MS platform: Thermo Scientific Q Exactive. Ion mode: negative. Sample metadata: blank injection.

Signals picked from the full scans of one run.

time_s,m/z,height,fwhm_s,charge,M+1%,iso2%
76,440.223,6.1e4,3,-,-,-
76,186.085,5.3e4,9,-,-,-
76,127.997,2.2e5,13,-,-,-
76,173.956,1.8e5,6,-,-,-
76,219.087,1.8e5,9,-,-,-
76,191.092,1.7e5,7,-,-,-
76,235.974,1.6e5,13,-,-,-
76,157.872,1.3e5,7,-,-,-
76,398.982,1.0e5,8,-,-,-
76,166.014,9.3e4,21,-,-,-
76,224.803,7.7e4,5,-,-,-
76,160.061,6.4e4,7,-,-,-
76,154.051,6.4e4,8,-,-,-
76,89.051,4.7e4,14,-,-,-
76,152.047,4.6e4,15,-,-,-
76,137.991,4.4e4,5,-,-,-
77,187.061,2.3e5,9,-,-,-
77,381.009,1.7e5,7,-,-,-
77,256.996,1.5e5,10,-,-,-
77,318.974,1.3e5,8,-,-,-
77,130.059,1.2e5,14,-,-,-
77,484.213,1.1e5,5,-,-,-
77,247.119,1.0e5,11,-,-,-
77,97.029,1.0e5,28,-,-,-
77,110.025,9.4e4,14,-,-,-
77,146.046,9.3e4,6,-,-,-
77,112.015,8.4e4,13,-,-,-
77,140.072,8.2e4,7,-,-,-
77,152.035,8.1e4,21,-,-,-
77,186.077,7.3e4,7,-,-,-
77,111.009,7.0e4,16,-,-,-
77,99.020,6.8e4,12,-,-,-
77,199.061,6.4e4,6,-,-,-
77,154.087,6.2e4,11,-,-,-
77,139.040,5.8e4,15,-,-,-
77,216.096,5.5e4,5,-,-,-
77,213.015,5.0e4,4,-,-,-
77,194.988,4.4e4,7,-,-,-
77,180.030,4.1e4,9,-,-,-
78,220.996,1.7e5,10,-,-,-
78,116.035,1.6e5,22,-,-,-
78,158.082,1.4e5,11,-,-,-
78,387.026,1.3e5,11,-,-,-
78,143.035,1.2e5,8,-,-,-
78,125.061,9.8e4,8,-,-,-
78,162.020,8.7e4,18,-,-,-
78,171.848,8.6e4,3,-,-,-
78,156.001,8.2e4,24,-,-,-
78,151.051,7.8e4,17,-,-,-
78,189.008,7.7e4,11,-,-,-
78,153.031,7.6e4,8,-,-,-
78,185.045,7.6e4,6,-,-,-
78,238.994,7.5e4,11,-,-,-
78,83.050,7.2e4,5,-,-,-
78,144.075,6.4e4,14,-,-,-
78,480.985,6.4e4,3,-,-,-
78,155.035,5.5e4,12,-,-,-
78,156.067,5.3e4,4,-,-,-
78,182.810,4.9e4,3,-,-,-
78,99.009,2.3e5,14,-,-,-
78,167.851,2.1e5,5,-,-,-
78,116.935,1.7e5,11,-,-,-
78,122.025,1.5e5,20,-,-,-
78,180.812,9.5e4,5,-,-,-
78,157.994,8.7e4,15,-,-,-
78,180.813,8.6e4,3,-,-,-
78,142.051,8.1e4,13,-,-,-
78,146.025,7.5e4,11,-,-,-
78,168.030,6.1e4,16,-,-,-
78,186.113,5.6e4,7,-,-,-
78,124.040,5.5e4,16,-,-,-
78,239.033,5.3e4,5,-,-,-
78,216.088,4.8e4,4,-,-,-
78,129.031,4.4e4,5,-,-,-
78,191.056,4.3e4,16,-,-,-
79,173.082,2.2e5,10,-,-,-
79,130.051,1.3e5,11,-,-,-
79,159.103,1.3e5,17,-,-,-
79,124.052,1.2e5,13,-,-,-
79,72.993,1.2e5,14,-,-,-
79,144.067,1.2e5,9,-,-,-
79,90.028,1.0e5,16,-,-,-
79,126.936,9.0e4,7,-,-,-
79,153.017,9.0e4,13,-,-,-
79,338.998,8.3e4,7,-,-,-
79,127.015,7.6e4,11,-,-,-
79,96.009,7.4e4,10,-,-,-
79,172.098,7.2e4,13,-,-,-
79,119.077,7.2e4,23,-,-,-
79,128.933,6.9e4,6,-,-,-
79,237.971,5.7e4,9,-,-,-
79,128.045,4.9e4,6,-,-,-
79,124.905,4.7e4,6,-,-,-
79,100.926,4.6e4,4,-,-,-
79,84.028,2.3e5,17,-,-,-
79,238.969,1.8e5,11,-,-,-
79,224.023,1.4e5,16,-,-,-
79,232.975,1.1e5,10,-,-,-
79,112.999,1.1e5,20,-,-,-
79,169.050,8.4e4,10,-,-,-
79,163.040,7.6e4,19,-,-,-
79,159.869,6.2e4,10,-,-,-
79,155.046,5.7e4,10,-,-,-
79,153.056,5.6e4,13,-,-,-
79,165.067,4.9e4,10,-,-,-
79,202.072,4.6e4,3,-,-,-
79,112.023,4.3e4,5,-,-,-
80,164.042,9.3e4,10,-,-,-
80,118.993,8.0e4,15,-,-,-
80,124.984,6.5e4,5,-,-,-
80,139.051,4.7e4,3,-,-,-
80,102.028,4.5e4,17,-,-,-
80,123.989,3.8e4,4,-,-,-
80,83.001,1.1e5,16,-,-,-
80,142.917,6.5e4,6,-,-,-
81,94.972,1.9e5,18,-,-,-
81,129.871,8.9e4,20,-,-,-
82,138.860,1.9e5,10,-,-,-
82,121.944,8.7e4,3,-,-,-
82,121.039,6.8e4,29,-,-,-
82,127.874,1.4e5,21,-,-,-
82,187.861,1.1e5,6,-,-,-
82,140.994,9.8e4,2,-,-,-
82,92.034,7.2e4,19,-,-,-
82,166.051,6.5e4,16,-,-,-
82,129.869,6.1e4,9,-,-,-
82,84.022,5.7e4,15,-,-,-
83,171.831,1.4e5,10,-,-,-
83,183.005,1.3e5,16,-,-,-
83,268.801,1.1e5,7,-,-,-
83,145.864,1.1e5,6,-,-,-
83,105.960,7.1e4,11,-,-,-
83,266.804,6.7e4,12,-,-,-
83,206.942,4.8e4,3,-,-,-
83,219.855,1.9e5,6,-,-,-
83,156.866,1.7e5,7,-,-,-
83,175.839,1.6e5,4,-,-,-
83,270.798,9.0e4,6,-,-,-
83,193.108,7.0e4,34,-,-,-
83,182.009,6.9e4,15,-,-,-
83,274.962,4.4e4,5,-,-,-
83,227.059,4.4e4,7,-,-,-
83,115.015,3.6e4,5,-,-,-
84,221.852,1.7e5,8,-,-,-
84,173.842,1.4e5,4,-,-,-
84,151.874,1.3e5,6,-,-,-
84,173.829,1.2e5,12,-,-,-
84,118.030,8.6e4,14,-,-,-
84,119.077,6.9e4,12,-,-,-
84,170.848,6.9e4,4,-,-,-
84,212.839,4.3e4,10,-,-,-
84,201.894,3.9e4,3,-,-,-
84,282.984,3.9e4,11,-,-,-
84,201.711,3.9e4,3,-,-,-
84,150.948,3.8e4,8,-,-,-
84,92.011,3.7e4,6,-,-,-
84,161.045,1.2e5,18,-,-,-
84,162.773,8.4e4,11,-,-,-
84,138.890,5.7e4,4,-,-,-
84,158.090,3.5e4,16,-,-,-
85,186.925,1.6e5,4,-,-,-
85,227.023,9.7e4,13,-,-,-
85,179.842,8.7e4,5,-,-,-
85,214.924,5.7e4,8,-,-,-
85,177.860,5.6e4,3,-,-,-
85,162.908,5.4e4,13,-,-,-
85,154.966,4.8e4,4,-,-,-
85,396.278,3.7e4,13,-,-,-
86,137.892,2.3e5,5,-,-,-
86,150.887,1.2e5,18,-,-,-
86,170.911,1.0e5,10,-,-,-
86,162.906,9.2e4,4,-,-,-
86,212.927,7.8e4,13,-,-,-
86,179.955,6.9e4,4,-,-,-
86,180.860,6.4e4,5,-,-,-
86,188.884,6.0e4,7,-,-,-
86,156.998,4.9e4,22,-,-,-
86,154.881,4.7e4,11,-,-,-
86,132.993,4.3e4,8,-,-,-
86,317.059,4.3e4,10,-,-,-
86,174.861,4.0e4,5,-,-,-
86,168.914,1.5e5,13,-,-,-
86,199.713,1.4e5,7,-,-,-
86,170.829,1.4e5,9,-,-,-
86,152.884,1.2e5,19,-,-,-
86,176.961,9.2e4,31,-,-,-
86,210.842,7.7e4,13,-,-,-
86,162.907,6.9e4,16,-,-,-
86,132.886,6.2e4,9,-,-,-
86,208.845,6.1e4,13,-,-,-
86,152.936,4.9e4,7,-,-,-
86,276.978,4.7e4,9,-,-,-
86,178.859,4.4e4,7,-,-,-
86,83.050,4.4e4,5,-,-,-
86,97.965,4.3e4,8,-,-,-
87,130.889,1.8e5,14,-,-,-
87,248.973,1.3e5,16,-,-,-
87,130.957,1.0e5,13,-,-,-
87,173.004,8.2e4,14,-,-,-
87,170.832,7.9e4,8,-,-,-
